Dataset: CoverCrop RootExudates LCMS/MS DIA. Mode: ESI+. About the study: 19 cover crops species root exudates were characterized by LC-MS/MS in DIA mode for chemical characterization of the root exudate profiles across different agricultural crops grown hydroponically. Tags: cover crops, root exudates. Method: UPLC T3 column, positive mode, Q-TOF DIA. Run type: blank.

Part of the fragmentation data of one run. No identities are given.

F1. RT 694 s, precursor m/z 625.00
strong (>30%): 279.0933 201.0467 457.3494 413.3230 100.0759 501.3765 98.9617 443.3334 124.0871 545.4025 487.3616 301.0758 479.2628 399.3080 369.2975
medium (5-30%): 425.2895 458.3537 531.3865 100.9576 589.4298 229.1423 414.3275 429.3186 69.9939 502.3820 124.9649 280.0969 473.3470 91.0544 575.4139 546.4078 133.0850 250.1798 355.2833 517.3697 95.0860

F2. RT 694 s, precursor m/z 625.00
strong (>30%): 279.0941 457.3500 201.0466 413.3253 501.3764 100.0759 98.9618 443.3350 124.0872 369.2981 301.0761 545.4037 487.3613
medium (5-30%): 399.3087 479.2626 229.1428 250.1782 425.2884 429.3202 100.9569 124.9650 589.4304 458.3554 531.3887 280.0966 473.3437 414.3284 502.3824 575.4147 69.9935 95.0867 266.1740 133.0857 319.2236 91.0530 335.2219

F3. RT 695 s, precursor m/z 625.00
strong (>30%): 279.0937 201.0465 457.3498 413.3249 100.0761 443.3344 98.9623 501.3762 124.0872 487.3624 301.0764
medium (5-30%): 479.2636 399.3082 369.2979 545.4035 250.1777 229.1426 425.2881 589.4319 531.3887 100.9576 280.0990 458.3540 429.3181 95.0869 91.0545 473.3471 124.9652 148.0868 414.3277 266.1736 133.0866 575.4104 502.3802 444.3375 319.2256

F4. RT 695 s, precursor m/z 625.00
strong (>30%): 279.0945 201.0469 457.3501 413.3240 100.0756 443.3347 98.9620 501.3761 301.0766 124.0870 487.3615 399.3087
medium (5-30%): 369.2973 479.2629 545.4034 250.1786 229.1424 425.2900 100.9576 429.3185 458.3556 531.3844 133.0866 95.0856 280.0981 414.3282 124.9664 91.0545 69.9937 473.3474 589.4284 266.1724 575.4155 444.3389 319.2259 79.0554

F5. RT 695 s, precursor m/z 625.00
strong (>30%): 279.0937 201.0466 457.3496 100.0759 413.3233 98.9621 443.3353 501.3765 124.0870 487.3608 301.0759 399.3080 369.2983
medium (5-30%): 479.2614 545.4034 250.1776 229.1412 531.3866 425.2865 100.9573 429.3188 280.0968 69.9936 124.9649 589.4313 458.3525 133.0873 575.4155 414.3276 91.0549 355.2821 283.2643 202.0501 266.1755 319.2251 517.3748

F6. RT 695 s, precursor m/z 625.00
strong (>30%): 279.0934 201.0467 457.3485 100.0761 413.3237 98.9622 443.3355 301.0761 501.3778 124.0878 369.2973
medium (5-30%): 487.3610 399.3081 479.2626 545.4034 531.3876 229.1422 100.9580 250.1784 429.3186 425.2885 124.9645 69.9945 473.3438 458.3537 283.2649 280.0965 319.2266 517.3752 91.0538 95.0866 612.5584 414.3301 589.4269 575.4171 133.0859

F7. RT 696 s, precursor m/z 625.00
strong (>30%): 279.0933 201.0468 457.3495 100.0763 413.3236 443.3345 98.9616 501.3762 124.0879 301.0758 487.3607 369.2978 479.2633 399.3104
medium (5-30%): 545.4019 229.1414 531.3884 124.9646 69.9938 612.5580 250.1784 429.3166 458.3562 133.0878 283.2623 425.2883 589.4306 280.0952 100.9583 333.2057 319.2243 148.0878 355.2819 95.0868 91.0538 619.4409

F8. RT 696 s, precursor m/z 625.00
strong (>30%): 279.0945 201.0466 457.3496 413.3241 100.0763 443.3351 98.9616 501.3762 124.0873 301.0764 399.3093 487.3602 479.2639 369.2976
medium (5-30%): 612.5596 100.9581 545.4024 124.9649 229.1433 425.2887 313.1662 473.3450 429.3178 283.2637 575.4131 280.0977 458.3532 133.0868 444.3394 319.2261 531.3849 91.0546 284.2963 589.4313 333.2041 250.1782

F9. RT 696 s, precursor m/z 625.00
strong (>30%): 279.0938 201.0468 100.0763 457.3499 413.3240 98.9623 443.3343 301.0751 501.3759 487.3607 124.0874 369.2970
medium (5-30%): 399.3074 479.2640 313.1687 612.5565 100.9585 531.3915 284.2960 545.3980 229.1413 319.2255 429.3187 473.3474 280.0980 133.0869 458.3545 283.2648 589.4296 124.9650 69.9940 425.2873 255.2337 148.0865 333.2045 91.0538

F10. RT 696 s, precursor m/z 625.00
strong (>30%): 279.0937 201.0467 100.0763 457.3495 98.9620 413.3236 301.0753 443.3348 124.0871 479.2627 501.3766 284.2939 487.3601 313.1686 369.2976 399.3085
medium (5-30%): 545.4041 100.9576 531.3847 229.1409 280.0979 473.3464 429.3234 319.2251 458.3512 612.5558 69.9935 124.9655 575.4108 589.4324 425.2872 333.2053 133.0847 315.1631 255.2321 335.2199

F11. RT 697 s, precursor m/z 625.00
strong (>30%): 279.0935 201.0468 100.0760 457.3498 284.2953 443.3347 413.3242 98.9614 301.0760 124.0876 501.3767 487.3622 313.1672 479.2628 399.3096 369.2978
medium (5-30%): 545.4017 229.1414 531.3865 315.1630 100.9575 429.3205 319.2246 473.3454 280.0971 69.9937 466.5352 575.4155 333.2050 589.4262 124.9649 133.0858 283.2642 425.2879 458.3549 335.2178

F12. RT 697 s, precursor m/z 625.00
strong (>30%): 279.0944 201.0464 457.3495 284.2954 100.0763 98.9621 443.3358 301.0767 413.3237 124.0875 501.3772 313.1680 487.3607 479.2622 399.3083
medium (5-30%): 369.2984 545.4034 100.9576 531.3877 315.1628 573.1299 229.1420 133.0860 473.3456 575.4166 280.0970 466.5365 91.0549 69.9943 425.2874 429.3178 458.3533 124.9655 589.4330 319.2242 285.2986

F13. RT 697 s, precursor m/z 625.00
strong (>30%): 201.0466 279.0931 284.2949 100.0757 457.3505 413.3242 443.3351 98.9615 301.0755 313.1681 124.0875 479.2627 487.3620 501.3764 399.3078
medium (5-30%): 573.1284 369.2964 531.3870 545.4031 229.1435 315.1620 280.0977 319.2236 540.5370 124.9653 466.5375 100.9564 429.3178 458.3542 473.3435 575.4157 285.2986 335.2213 283.2644 425.2865 133.0857

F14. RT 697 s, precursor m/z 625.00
strong (>30%): 279.0939 201.0466 284.2947 100.0762 457.3506 301.0756 98.9620 443.3352 413.3244 573.1295 124.0874 487.3615 501.3754 313.1668 479.2638
medium (5-30%): 369.2977 399.3079 540.5339 545.4028 574.1315 229.1417 315.1637 429.3184 69.9942 100.9575 531.3855 458.3551 280.0954 473.3451 319.2265 575.4144 466.5343 285.2994 425.2881 133.0858 140.0693

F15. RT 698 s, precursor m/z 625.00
strong (>30%): 279.0942 201.0465 284.2952 573.1291 100.0762 457.3501 98.9619 301.0764 443.3346 413.3235 501.3760 124.0871 479.2634 313.1685 487.3595
medium (5-30%): 369.2984 574.1302 399.3092 540.5358 100.9580 531.3887 280.0978 229.1430 575.1259 473.3443 545.4007 458.3524 429.3191 285.2979 319.2236 124.9652 315.1628 133.0860 335.2202 425.2874 575.4123

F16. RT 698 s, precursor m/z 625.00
strong (>30%): 279.0937 573.1291 201.0464 100.0763 457.3499 98.9623 284.2946 443.3350 413.3244 301.0759 574.1285 487.3619 124.0873 501.3759 540.5353
medium (5-30%): 369.2985 399.3085 479.2615 575.1287 313.1663 531.3890 545.4009 100.9574 280.0987 429.3194 229.1405 458.3561 124.9646 473.3435 69.9939 133.0855 148.0874 283.2625 319.2235 425.2869 575.4153

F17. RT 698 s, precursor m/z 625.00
strong (>30%): 573.1280 279.0934 201.0464 100.0760 457.3501 98.9620 301.0765 413.3230 574.1300 124.0872 443.3333 284.2942
medium (5-30%): 487.3600 501.3759 575.1272 399.3067 540.5358 369.2971 479.2638 531.3868 545.4059 229.1415 473.3465 319.2249 313.1674 100.9572 91.0539 280.0961 399.2113 429.3160 458.3557 124.9651 133.0876 589.4283 575.4130 148.0879

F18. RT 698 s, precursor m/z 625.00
strong (>30%): 573.1287 279.0940 201.0465 100.0760 457.3507 574.1301 98.9613 443.3322 124.0871 301.0756 413.3223
medium (5-30%): 487.3619 399.3088 575.1279 284.2942 501.3766 540.5358 479.2611 369.2971 399.2108 100.9572 531.3869 229.1402 545.4028 124.9646 429.3188 91.0549 280.0951 473.3467 458.3519 541.5419 148.0881 335.2198 313.1667 69.9944 576.1299

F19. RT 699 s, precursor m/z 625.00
strong (>30%): 573.1280 201.0471 279.0936 100.0761 574.1298 457.3498 98.9615 443.3347 301.0764 124.0873 413.3237
medium (5-30%): 501.3776 487.3593 575.1274 399.3092 399.2119 369.2979 479.2625 540.5361 429.3188 284.2958 100.9580 229.1416 124.9652 531.3877 280.0972 69.9946 545.4050 458.3511 575.4126 133.0869 473.3469 95.0860 91.0542 319.2255 589.4293

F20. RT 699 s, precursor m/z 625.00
strong (>30%): 573.1288 279.0941 201.0468 100.0762 457.3497 98.9619 443.3340 413.3247 574.1301 124.0878 301.0757 487.3585
medium (5-30%): 501.3761 399.3077 399.2113 575.1276 479.2627 540.5361 229.1420 369.2984 545.4023 531.3861 69.9944 100.9575 284.2954 429.3170 575.4120 473.3443 280.0974 124.9649 95.0872 133.0860 91.0549 319.2246 444.3388 283.2641

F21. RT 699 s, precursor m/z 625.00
strong (>30%): 279.0937 201.0465 573.1290 100.0759 98.9622 457.3498 443.3346 413.3232 124.0866 487.3591 501.3755 301.0766 399.2116 399.3084 574.1304
medium (5-30%): 369.2981 575.1299 479.2643 229.1421 531.3873 545.4046 100.9576 473.3469 280.0974 540.5338 429.3203 124.9652 133.0863 319.2258 69.9938 575.4159 91.0545 284.2961 148.0867 458.3516 95.0865

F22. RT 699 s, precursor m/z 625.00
strong (>30%): 279.0937 201.0472 100.0760 457.3509 443.3348 573.1282 98.9620 124.0868 413.3230 487.3591 301.0755 501.3778
medium (5-30%): 399.3075 399.2122 479.2619 574.1313 369.2972 100.9573 229.1423 429.3196 545.4053 280.0963 531.3870 124.9644 575.1307 95.0864 319.2263 473.3431 575.4139 540.5373 458.3534 133.0869 517.3710 69.9929 284.2953 589.4317

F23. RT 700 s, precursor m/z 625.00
strong (>30%): 279.0935 201.0468 100.0758 457.3503 98.9620 124.0875 413.3239 443.3339 301.0755 487.3599
medium (5-30%): 573.1301 501.3757 369.2973 479.2635 399.3083 229.1428 100.9575 545.4013 429.3199 280.0973 399.2118 531.3867 319.2272 69.9941 473.3483 575.4146 458.3547 133.0852 148.0862 124.9643 540.5338 574.1297 589.4306 444.3389 517.3727 414.3280

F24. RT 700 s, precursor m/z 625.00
strong (>30%): 279.0942 201.0464 100.0763 457.3507 98.9617 443.3348 124.0870 301.0769 413.3249
medium (5-30%): 487.3600 399.3091 501.3758 479.2633 369.2971 229.1415 100.9574 545.4026 531.3890 280.1002 573.1302 133.0864 429.3174 124.9648 319.2262 69.9942 575.4121 473.3445 148.0878 444.3394 333.2056 202.0508 335.2209 425.2903 488.3629 589.4292 399.2106

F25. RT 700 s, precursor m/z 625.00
strong (>30%): 279.0935 201.0466 100.0758 457.3505 443.3345 98.9615 413.3231 124.0867 487.3620 301.0763
medium (5-30%): 501.3756 399.3076 479.2617 369.2943 545.4020 229.1417 531.3882 100.9564 280.0966 429.3177 124.9646 473.3440 319.2238 458.3530 575.4115 133.0849 335.2199 444.3386 69.9937 202.0508 148.0866 441.2937 91.0543 517.3710 589.4255 425.2892

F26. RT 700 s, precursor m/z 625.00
strong (>30%): 279.0942 201.0473 100.0764 443.3344 98.9617 457.3510 301.0757 413.3242 124.0869
medium (5-30%): 487.3609 399.3090 501.3765 229.1429 369.2977 429.3191 100.9576 479.2634 531.3867 280.0967 124.9650 473.3463 69.9928 545.4021 133.0869 335.2227 575.4163 95.0858 458.3527 319.2245 202.0533 444.3386 148.0856 283.2643 333.2039 517.3691 488.3606

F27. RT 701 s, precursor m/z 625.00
strong (>30%): 279.0941 201.0462 100.0764 457.3495 98.9620 124.0876 443.3332 413.3237 301.0752
medium (5-30%): 487.3603 501.3753 399.3079 479.2632 229.1419 369.2988 545.4012 531.3848 280.0972 473.3446 100.9567 429.3187 133.0863 575.4137 124.9652 91.0552 69.9934 458.3530 444.3395 319.2248 425.2898 148.0877 333.2036 355.2821 98.9841 517.3727 502.3786

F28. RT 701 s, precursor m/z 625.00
strong (>30%): 279.0940 201.0465 100.0761 457.3501 443.3342 98.9616 124.0870 413.3241 487.3599 301.0746
medium (5-30%): 501.3770 399.3075 479.2612 369.2975 100.9571 531.3865 545.4012 124.9654 429.3169 229.1413 280.0960 69.9934 473.3472 319.2235 575.4141 458.3563 133.0856 91.0550 517.3708 98.9857 202.0505 414.3290 335.2213 95.0866 589.4308 333.2062

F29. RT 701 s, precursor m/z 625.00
strong (>30%): 279.0939 201.0471 100.0758 457.3505 98.9616 443.3343 124.0868 301.0763 413.3250 487.3610
medium (5-30%): 399.3084 501.3773 479.2627 369.2990 100.9576 280.0981 229.1409 531.3873 429.3172 545.4042 124.9648 473.3450 91.0549 69.9938 319.2251 148.0878 458.3564 575.4131 95.0859 444.3394 133.0863 202.0491 355.2834 589.4280 502.3857 283.2619

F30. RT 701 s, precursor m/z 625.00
strong (>30%): 279.0941 201.0466 100.0759 98.9620 443.3342 457.3493 124.0870 413.3248 301.0762 487.3594 501.3772
medium (5-30%): 399.3077 479.2621 229.1420 369.2973 531.3881 100.9569 429.3181 124.9650 545.4014 280.0982 69.9942 133.0862 148.0880 473.3456 517.3717 589.4297 575.4108 355.2826 283.2628 230.1426 319.2266 458.3549 333.2058 85.0300 444.3385

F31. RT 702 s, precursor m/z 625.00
strong (>30%): 279.0936 201.0472 100.0760 443.3341 457.3510 98.9619 124.0878 413.3245 301.0752
medium (5-30%): 399.3089 487.3622 501.3765 479.2635 229.1418 100.9575 545.4019 531.3864 429.3196 369.2965 148.0879 280.0969 124.9642 473.3443 517.3728 319.2260 458.3550 95.0867 91.0544 133.0862 69.9936 333.2025 575.4150 444.3391 335.2197 355.2831 385.2920

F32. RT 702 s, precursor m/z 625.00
strong (>30%): 279.0938 201.0462 100.0762 443.3337 457.3507 124.0875 98.9617 413.3230 301.0763
medium (5-30%): 501.3776 399.3087 487.3612 479.2648 369.2982 429.3196 280.0964 100.9573 229.1405 473.3465 69.9947 545.4072 124.9652 531.3876 85.0297 133.0863 319.2264 148.0887 98.9847 458.3569 91.0544 95.0865 425.2902 575.4102 283.2639 302.0797 502.3794

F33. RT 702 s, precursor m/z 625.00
strong (>30%): 279.0941 201.0465 100.0761 98.9617 443.3339 457.3501 124.0870 413.3242 487.3597 301.0750 399.3098
medium (5-30%): 531.3876 501.3792 479.2654 229.1424 369.2979 280.0976 473.3441 69.9940 545.4008 100.9573 124.9647 429.3202 133.0866 319.2261 91.0542 95.0857 148.0871 85.0291 202.0509 517.3713 575.4133 333.2041 98.9839 283.2625 355.2834

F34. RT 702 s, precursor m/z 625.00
strong (>30%): 279.0937 201.0474 100.0759 457.3502 443.3333 98.9615 124.0875 301.0755 487.3600 413.3230 399.3082
medium (5-30%): 479.2661 501.3766 229.1400 531.3864 429.3193 95.0857 545.4044 100.9569 280.0976 473.3441 69.9945 124.9644 369.2957 91.0558 133.0868 444.3393 575.4141 458.3558 319.2233 335.2206 81.0698 93.0693 202.0497 148.0869 509.3434

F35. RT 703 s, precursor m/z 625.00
strong (>30%): 201.0467 279.0936 100.0760 124.0873 98.9617 443.3339 457.3494 301.0756 413.3239
medium (5-30%): 487.3603 399.3084 501.3748 479.2638 229.1420 100.9568 369.2968 95.0856 545.4045 280.0976 429.3175 124.9653 531.3864 91.0541 575.4109 93.0706 69.9936 473.3438 81.0701 355.2836 98.9852 250.1778 85.0286 133.0872 148.0872 458.3512 517.3710

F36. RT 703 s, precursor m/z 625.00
strong (>30%): 279.0941 201.0468 100.0760 98.9618 457.3504 443.3340 124.0876 301.0760 413.3230 487.3596
medium (5-30%): 399.3084 501.3754 229.1417 479.2620 91.0547 95.0855 429.3165 531.3872 369.2980 280.0973 545.3994 81.0700 473.3415 100.9568 319.2253 250.1780 148.0876 109.1020 121.1022 69.9932 124.9645 85.0283 589.4293 355.2831 427.2104 283.2616

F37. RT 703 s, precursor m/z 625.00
strong (>30%): 279.0936 201.0465 100.0761 443.3347 98.9620 457.3503 301.0752 124.0867 487.3605
medium (5-30%): 413.3232 399.3077 501.3761 479.2639 100.9576 229.1406 280.0972 369.2986 91.0546 531.3859 429.3178 95.0859 250.1776 473.3472 545.4017 69.9932 575.4152 319.2248 458.3530 124.9642 85.0288 148.0866 81.0703 202.0498 107.0849 93.0701 517.3724

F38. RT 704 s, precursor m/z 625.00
strong (>30%): 279.0944 201.0466 100.0760 98.9617 457.3494 443.3334 124.0875 301.0760 413.3233
medium (5-30%): 487.3620 399.3086 501.3754 479.2654 531.3890 229.1412 429.3173 95.0861 280.0963 369.2981 91.0541 545.4015 100.9569 124.9650 575.4110 319.2256 250.1787 121.1003 517.3723 69.9942 444.3404 473.3453 333.2050 133.0847 427.2119 148.0887 458.3556

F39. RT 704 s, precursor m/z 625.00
strong (>30%): 279.0936 201.0474 100.0760 98.9620 124.0877 443.3347 457.3505 413.3242 301.0757
medium (5-30%): 487.3604 399.3073 479.2632 501.3741 100.9583 545.4044 229.1414 531.3854 369.2975 429.3213 280.0966 95.0850 124.9652 69.9937 148.0871 575.4114 91.0544 444.3376 473.3420 559.4187 355.2819 283.2645 319.2241 502.3835 333.2061 109.1012 250.1776

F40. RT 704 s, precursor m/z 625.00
strong (>30%): 279.0937 201.0469 100.0759 443.3336 98.9619 457.3508 124.0873 413.3236 399.3083 301.0748
medium (5-30%): 487.3618 501.3784 479.2631 531.3862 229.1423 369.2971 100.9575 473.3461 429.3184 545.4042 124.9649 95.0867 280.0969 575.4121 91.0539 427.2126 133.0857 69.9935 81.0715 458.3548 319.2238 148.0866 109.1020 355.2818 444.3380 589.4311
